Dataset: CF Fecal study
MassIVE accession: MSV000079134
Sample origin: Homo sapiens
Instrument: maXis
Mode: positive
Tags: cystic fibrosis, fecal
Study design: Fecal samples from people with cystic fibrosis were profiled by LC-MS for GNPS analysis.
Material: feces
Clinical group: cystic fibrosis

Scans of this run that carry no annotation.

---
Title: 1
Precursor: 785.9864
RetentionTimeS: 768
m_z: [115.075, 149.096, 157.120, 184.074, 782.565, 783.571, 783.718, 785.981]
ab: [169, 122, 153, 999, 458, 286, 50, 166]

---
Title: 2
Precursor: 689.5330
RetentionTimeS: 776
m_z: [333.233, 623.455, 686.432, 687.517, 687.628, 689.533]
ab: [41, 33, 40, 144, 33, 999]

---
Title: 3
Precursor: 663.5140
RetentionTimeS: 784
m_z: [166.060, 187.144, 345.236, 519.433, 520.437, 661.533, 663.515]
ab: [53, 76, 54, 112, 43, 70, 999]

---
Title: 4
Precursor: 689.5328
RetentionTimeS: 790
m_z: [333.239, 686.500, 687.496, 689.532]
ab: [14, 14, 32, 999]

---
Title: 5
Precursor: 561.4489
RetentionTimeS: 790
m_z: [264.272, 282.284, 309.328, 310.312, 313.261, 333.240, 334.244, 559.377, 561.448]
ab: [24, 68, 35, 39, 28, 217, 41, 62, 999]

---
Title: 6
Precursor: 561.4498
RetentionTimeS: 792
m_z: [282.279, 310.308, 333.242, 559.385, 559.529, 561.449]
ab: [95, 253, 167, 189, 78, 999]

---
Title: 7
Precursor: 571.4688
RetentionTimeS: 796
m_z: [571.409, 571.471]
ab: [55, 999]

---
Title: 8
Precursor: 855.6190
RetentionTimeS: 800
m_z: [243.285, 313.272, 331.280, 515.320, 516.317, 763.563, 855.620]
ab: [40, 69, 39, 210, 122, 37, 999]

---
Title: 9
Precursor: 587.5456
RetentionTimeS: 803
m_z: [135.118, 195.172, 199.170, 247.240, 255.232, 256.238, 269.247, 271.224, 272.229, 283.261, 293.205, 295.223, 297.277, 298.277, 585.448, 585.513, 587.548]
ab: [311, 314, 196, 353, 397, 243, 507, 234, 427, 685, 809, 276, 872, 347, 187, 448, 999]

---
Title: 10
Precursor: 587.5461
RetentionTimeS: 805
m_z: [97.062, 149.129, 153.127, 163.150, 237.218, 247.241, 248.241, 255.232, 265.286, 269.242, 270.250, 283.264, 297.281, 298.280, 299.274, 333.248, 551.496, 585.442, 587.544]
ab: [166, 138, 352, 143, 400, 203, 210, 945, 169, 316, 236, 333, 999, 192, 141, 186, 136, 205, 510]

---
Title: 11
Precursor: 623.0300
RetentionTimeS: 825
m_z: [290.927, 331.950, 393.975, 455.986, 456.975, 475.995, 477.991, 540.005, 558.011, 623.032]
ab: [241, 188, 244, 274, 277, 260, 174, 437, 307, 999]

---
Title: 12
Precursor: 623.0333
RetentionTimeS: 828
m_z: [247.930, 267.940, 269.936, 274.927, 289.937, 290.926, 329.951, 333.942, 351.958, 393.974, 413.973, 414.958, 415.971, 455.983, 475.998, 477.988, 540.004, 558.018, 623.031]
ab: [187, 244, 178, 257, 350, 173, 150, 148, 255, 207, 375, 221, 248, 250, 214, 307, 742, 480, 999]

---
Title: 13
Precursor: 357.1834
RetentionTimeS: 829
m_z: [137.005, 145.006, 147.007, 159.021, 160.032, 161.003, 163.019, 173.038, 191.013, 199.050, 201.067, 205.028, 297.165, 299.175, 316.251, 325.152, 327.173, 337.189, 354.814, 355.169, 357.185]
ab: [44, 142, 98, 91, 42, 42, 61, 99, 111, 42, 55, 61, 154, 74, 74, 43, 110, 50, 41, 157, 999]

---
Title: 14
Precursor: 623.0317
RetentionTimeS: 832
m_z: [186.964, 206.968, 212.912, 246.920, 267.939, 287.948, 289.942, 291.944, 309.950, 333.944, 351.956, 393.968, 413.979, 455.988, 457.978, 475.996, 476.986, 477.988, 478.987, 540.007, 558.018, 623.032]
ab: [201, 233, 294, 183, 358, 299, 247, 233, 225, 239, 679, 538, 469, 422, 247, 408, 350, 379, 334, 922, 257, 999]

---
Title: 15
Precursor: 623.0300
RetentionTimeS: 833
m_z: [186.960, 245.936, 247.937, 267.939, 272.926, 290.925, 292.921, 311.947, 329.960, 331.950, 333.947, 351.966, 353.959, 393.973, 395.016, 413.976, 457.991, 477.988, 540.005, 541.006, 558.021, 623.033]
ab: [173, 152, 300, 134, 180, 110, 156, 209, 228, 183, 231, 120, 130, 365, 141, 370, 235, 271, 999, 177, 449, 804]

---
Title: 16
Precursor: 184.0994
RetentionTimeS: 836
m_z: [97.969, 98.966, 100.934, 112.954, 113.963, 114.935, 115.977, 116.972, 118.942, 130.966, 131.975, 132.944, 132.971, 140.951, 141.958, 142.961, 143.959, 148.975, 159.970, 160.970, 161.968, 177.979]
ab: [550, 34, 42, 78, 254, 44, 42, 70, 48, 95, 51, 50, 44, 56, 999, 97, 92, 141, 482, 62, 69, 42]

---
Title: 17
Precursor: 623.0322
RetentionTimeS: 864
m_z: [125.990, 267.939, 269.938, 274.931, 289.945, 290.926, 331.952, 336.944, 355.195, 371.971, 373.963, 393.968, 415.973, 455.984, 456.977, 457.981, 475.991, 477.990, 540.003, 558.014, 559.014, 623.030]
ab: [166, 149, 219, 161, 187, 192, 216, 229, 149, 270, 233, 426, 236, 255, 246, 156, 606, 393, 878, 385, 168, 999]

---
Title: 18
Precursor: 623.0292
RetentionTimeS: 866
m_z: [125.992, 247.939, 271.935, 291.936, 292.917, 331.949, 333.948, 336.941, 373.968, 393.967, 411.975, 413.973, 415.969, 455.989, 457.977, 475.989, 476.997, 477.990, 540.005, 558.011, 623.029]
ab: [386, 257, 223, 271, 312, 261, 366, 227, 514, 972, 349, 813, 738, 610, 369, 288, 305, 840, 999, 447, 748]

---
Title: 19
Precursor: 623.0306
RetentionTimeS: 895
m_z: [208.965, 245.939, 268.982, 274.930, 289.945, 290.927, 331.953, 349.964, 351.961, 352.950, 373.969, 393.968, 395.963, 415.976, 455.985, 475.994, 476.995, 477.988, 478.990, 540.006, 558.021, 623.032]
ab: [170, 122, 201, 138, 122, 144, 290, 203, 230, 203, 225, 696, 127, 213, 303, 341, 156, 337, 185, 999, 334, 446]

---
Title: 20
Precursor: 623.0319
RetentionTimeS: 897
m_z: [125.989, 269.934, 274.932, 289.949, 290.920, 292.921, 309.947, 311.952, 331.950, 333.955, 349.963, 351.965, 373.959, 393.969, 413.974, 415.971, 455.993, 475.998, 477.991, 540.004, 558.020, 623.034]
ab: [289, 383, 275, 219, 297, 294, 251, 224, 454, 327, 327, 540, 264, 391, 513, 416, 292, 769, 426, 999, 419, 796]
